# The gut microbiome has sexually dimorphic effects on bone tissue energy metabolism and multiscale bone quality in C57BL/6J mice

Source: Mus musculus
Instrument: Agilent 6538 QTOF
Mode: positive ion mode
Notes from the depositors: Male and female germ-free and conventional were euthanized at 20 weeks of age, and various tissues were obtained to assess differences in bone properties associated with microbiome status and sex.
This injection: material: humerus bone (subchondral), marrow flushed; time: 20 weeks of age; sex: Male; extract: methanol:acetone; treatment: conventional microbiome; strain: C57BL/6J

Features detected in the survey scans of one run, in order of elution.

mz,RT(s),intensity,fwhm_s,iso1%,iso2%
118.120,406,4.3e3,41,-,-
594.365,406,4.0e3,5,-,-
125.014,406,2.8e3,19,-,-
126.997,406,2.0e3,8,-,-
124.163,407,5.0e3,10,-,-
256.066,407,2.0e3,15,-,-
114.088,409,2.1e3,11,-,-
589.305,410,6.6e3,10,51,-
115.960,410,4.4e3,34,-,-
101.962,413,7.2e3,46,-,-
120.968,413,4.7e3,15,-,-
601.850,416,8.3e3,7,-,-
596.291,416,8.1e3,5,-,-
312.630,416,7.4e3,8,-,-
648.273,416,7.4e3,8,-,-
658.299,416,6.5e3,5,-,-
383.161,416,5.9e3,10,-,-
295.655,416,4.9e3,7,-,-
675.290,416,4.6e3,7,-,-
612.312,417,6.7e3,7,-,-
124.998,417,4.5e3,11,-,-
560.300,418,5.4e3,5,-,-
111.510,421,8.2e3,10,-,-
611.314,421,6.7e3,12,-,-
140.540,421,5.2e3,8,-,-
578.273,421,3.8e3,5,-,-
316.021,422,7.2e3,7,-,-
588.225,422,5.8e3,7,-,-
128.960,422,5.1e3,80,-,-
603.292,422,4.7e3,5,-,-
482.314,424,7.9e3,5,-,-
139.100,424,3.6e3,11,-,-
175.118,425,7.2e3,37,-,-
176.113,425,3.7e3,22,-,-
530.351,426,8.4e3,5,-,-
146.064,426,8.1e3,22,-,-
102.951,426,6.6e3,109,-,-
273.661,426,5.6e3,5,-,-
584.327,426,2.6e3,8,-,-
634.331,428,5.8e3,7,-,-
623.864,428,5.0e3,7,-,-
288.014,428,4.1e3,25,-,-
236.076,429,5.8e3,27,-,-
124.175,429,2.5e3,34,-,-
290.013,429,2.2e3,16,-,-
633.333,431,6.7e3,11,65,-
147.087,431,6.0e3,324,-,-
116.102,432,2.1e3,12,-,-
116.947,433,2.7e3,14,-,-
130.155,433,2.3e3,11,-,-
118.915,435,8.4e3,26,-,-
217.097,435,4.2e3,80,-,-
139.121,435,4.0e3,10,-,-
102.937,435,2.2e3,12,-,-
139.117,436,4.5e3,23,-,-
133.964,436,2.8e3,76,-,-
124.183,436,2.3e3,16,-,-
108.910,436,2.1e3,5,-,-
124.198,436,1.8e3,8,-,-
124.148,437,7.9e3,53,-,-
220.854,437,3.2e3,8,-,-
116.069,439,2.9e3,56,-,-
129.929,439,2.1e3,5,-,-
222.854,439,2.0e3,10,-,-
439.900,440,7.4e3,8,50,-
655.340,440,7.2e3,11,42,-
115.956,440,6.5e3,18,-,-
645.875,440,4.7e3,7,57,-
132.075,440,2.8e3,35,-,-
101.990,440,2.1e3,116,-,-
132.928,441,2.2e3,20,-,-
232.886,441,1.9e3,11,-,-
231.900,443,3.0e3,16,-,-
121.964,443,1.9e3,15,-,-
124.229,444,2.0e3,12,-,-
132.099,444,1.6e3,15,-,-
272.873,444,1.5e3,10,-,-
133.032,446,3.7e3,12,-,-
220.854,446,3.4e3,60,-,-
197.886,446,2.3e3,11,-,-
201.883,446,1.8e3,12,-,-
142.974,447,4.1e3,23,-,-
123.154,447,2.1e3,124,-,-
295.188,448,1.9e3,27,-,-
111.965,448,1.8e3,20,-,-
141.953,450,6.9e3,105,-,-
120.968,450,5.2e3,11,-,-
143.991,450,4.6e3,14,-,-
677.352,450,4.4e3,12,85,-
295.147,450,1.7e3,14,-,-
454.572,451,7.3e3,5,73,-
113.939,451,4.0e3,14,-,-
136.057,451,2.3e3,22,-,-
160.947,451,2.1e3,33,-,-
124.198,451,1.6e3,33,-,-
125.984,452,3.4e3,109,-,-
149.935,452,2.6e3,80,-,-
185.053,452,2.3e3,26,-,-
102.937,452,1.7e3,10,-,-
114.955,454,6.1e3,153,-,-
126.097,454,2.8e3,18,-,-
163.966,454,2.2e3,14,-,-
285.089,454,1.8e3,30,-,-
130.998,454,1.7e3,7,-,-
144.923,455,3.0e3,35,-,-
116.947,455,2.9e3,56,-,-
117.957,455,2.2e3,10,-,-
162.916,456,4.5e3,80,-,-
147.108,456,4.1e3,56,-,-
139.117,456,2.9e3,11,-,-
197.891,456,2.9e3,42,-,-
232.886,456,2.2e3,30,-,-
100.928,458,3.6e3,119,-,-
123.054,458,2.5e3,56,-,-
124.237,458,1.7e3,26,-,-
257.242,458,1.6e3,8,-,-
124.318,458,1.2e3,11,-,-
130.084,459,7.0e3,44,-,-
140.911,459,2.7e3,11,-,-
699.369,461,4.0e3,12,-,-
227.111,461,1.9e3,16,-,-
469.252,462,7.3e3,5,65,-
153.060,462,4.1e3,45,-,-
191.072,462,3.4e3,37,-,-
124.160,462,2.8e3,16,-,-
140.915,462,2.8e3,72,-,-
185.058,462,2.3e3,19,-,-
692.378,463,5.7e3,7,72,-
156.074,465,8.3e3,56,-,-
204.884,465,6.3e3,78,-,-
143.995,465,5.5e3,101,-,-
139.121,465,3.7e3,37,-,-
113.939,465,3.3e3,10,-,-
110.941,467,5.1e3,185,-,-
142.974,467,4.2e3,98,-,-
168.111,467,3.6e3,42,-,-
166.092,467,1.6e3,15,-,-
170.087,469,7.1e3,45,-,-
126.101,470,3.9e3,18,-,-
721.383,470,3.6e3,10,70,-
305.148,470,2.4e3,42,-,-
104.954,470,2.4e3,49,-,-
114.914,471,5.4e3,114,-,-
221.874,471,2.7e3,94,-,-
256.902,471,2.0e3,5,-,-
125.068,471,2.0e3,27,-,-
131.959,471,2.0e3,16,-,-
116.970,471,1.7e3,22,-,-
118.915,473,7.7e3,27,-,-
115.975,473,6.4e3,188,-,-
115.956,473,5.2e3,16,-,-
231.905,473,4.4e3,54,-,-
178.884,473,3.5e3,78,-,-
132.075,473,2.0e3,11,-,-
295.188,473,1.6e3,27,-,-
484.256,474,4.5e3,7,-,-
714.394,474,3.3e3,5,-,-
124.175,474,2.0e3,87,-,-
109.987,476,2.8e3,199,-,-
126.097,477,3.2e3,8,-,-
212.100,477,2.9e3,61,-,-
254.965,477,2.6e3,40,-,-
124.163,478,2.3e3,12,-,-
338.919,478,2.2e3,20,-,-
242.126,478,1.9e3,10,-,-
245.013,480,7.2e3,29,-,-
223.030,480,5.1e3,27,-,-
743.397,480,2.1e3,7,-,-
208.986,480,1.8e3,11,-,-
256.902,481,1.6e3,8,-,-
102.923,484,4.2e3,34,-,-
102.937,484,3.0e3,57,-,-
152.901,484,2.3e3,18,-,-
126.101,485,2.9e3,12,-,-
736.406,485,2.5e3,7,-,-
139.104,486,2.3e3,7,-,-
136.906,486,2.2e3,19,-,-
322.946,488,1.9e3,22,-,-
139.117,489,2.8e3,18,-,-
220.927,489,1.5e3,8,-,-
205.905,490,3.1e3,116,-,-
532.170,490,2.5e3,8,-,-
295.147,490,2.0e3,78,-,-
162.939,490,1.6e3,23,-,-
124.191,490,1.6e3,12,-,-
231.900,492,3.6e3,14,-,-
220.860,492,3.2e3,11,-,-
248.893,492,2.2e3,54,-,-
125.960,492,1.3e3,31,-,-
124.202,493,1.4e3,22,-,-
513.271,495,6.5e3,5,70,-
100.939,495,2.3e3,22,-,-
116.970,495,2.0e3,7,-,-
192.864,495,1.6e3,16,-,-
232.886,495,1.6e3,7,-,-
124.287,495,1.3e3,25,-,-
120.964,496,6.4e3,87,-,-
139.100,497,2.7e3,8,-,-
124.160,499,2.3e3,12,-,-
175.915,499,1.3e3,15,-,-
